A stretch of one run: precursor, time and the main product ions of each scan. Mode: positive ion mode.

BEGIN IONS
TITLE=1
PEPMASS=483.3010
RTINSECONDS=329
261.1063 68
300.0872 76
327.6909 83
333.2157 65
391.1530 65
439.9909 61
457.3000 78
467.3058 68
477.3707 100
480.3454 71
END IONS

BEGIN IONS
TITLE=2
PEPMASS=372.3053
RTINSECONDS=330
118.0834 19
211.0604 20
227.0983 19
229.0883 20
241.1019 19
254.2439 22
278.1279 25
284.0945 19
370.2474 19
372.3099 100
END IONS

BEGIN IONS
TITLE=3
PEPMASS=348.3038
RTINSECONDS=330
123.0351 47
191.0435 44
223.1624 37
275.1353 35
287.1858 39
303.1637 47
316.8119 37
330.3088 100
333.1999 36
346.3013 52
END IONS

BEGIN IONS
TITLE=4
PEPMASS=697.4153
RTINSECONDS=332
213.1325 78
277.0961 100
337.1542 95
340.2347 80
400.2425 82
409.2156 82
625.4116 82
641.2946 88
678.3984 92
695.3959 95
END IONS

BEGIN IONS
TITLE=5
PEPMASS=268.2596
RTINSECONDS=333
121.1042 72
130.9651 49
141.0961 51
171.1526 56
193.2005 44
216.9735 54
228.8168 54
229.2264 43
237.1527 59
268.2624 100
END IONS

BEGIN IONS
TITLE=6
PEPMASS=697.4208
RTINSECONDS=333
83.9531 22
366.1976 23
388.1155 27
455.1991 29
472.2567 23
549.3757 22
580.6348 23
597.3328 26
695.4166 48
697.4293 100
END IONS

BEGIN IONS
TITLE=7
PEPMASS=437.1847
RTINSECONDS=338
79.8913 51
135.0812 49
199.0093 47
270.1009 47
286.1547 47
301.1225 44
347.1612 46
380.2128 51
403.0674 46
435.2737 100
END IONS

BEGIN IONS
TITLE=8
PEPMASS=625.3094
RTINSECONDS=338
125.0912 19
130.0241 11
199.1637 13
227.1284 11
283.1735 12
379.3169 14
485.3401 14
555.5989 12
573.4358 12
625.3163 100
END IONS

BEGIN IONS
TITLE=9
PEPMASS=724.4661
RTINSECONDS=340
199.1722 43
242.2934 54
249.0691 43
293.2109 55
391.2399 64
412.1529 46
437.1943 100
465.3370 53
610.3535 49
685.2601 43
END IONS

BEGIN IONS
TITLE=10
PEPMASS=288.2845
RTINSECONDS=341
119.0958 25
184.0690 21
193.8963 26
224.0319 21
226.2580 20
239.9172 20
240.2690 24
252.2646 21
270.2768 100
271.2803 20
END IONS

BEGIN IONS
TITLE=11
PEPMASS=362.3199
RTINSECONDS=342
258.9276 14
268.2660 14
279.2578 15
282.2728 15
308.3025 14
326.3072 18
343.2713 15
344.3158 74
345.3128 22
362.3239 100
END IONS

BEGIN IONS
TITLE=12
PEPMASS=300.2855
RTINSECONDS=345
122.1031 13
239.2574 13
253.2262 13
258.2572 23
265.2588 14
275.1916 13
282.2764 100
283.2799 52
284.2858 14
284.3160 14
END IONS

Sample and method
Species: Homo sapiens
Instrument: maXis
Sample: method: electrospray ionization (positive), C18 reverse phase, maXis Impact; extract: ethanol-water (1:1); clinical group: healthy; material: skin swab
Title: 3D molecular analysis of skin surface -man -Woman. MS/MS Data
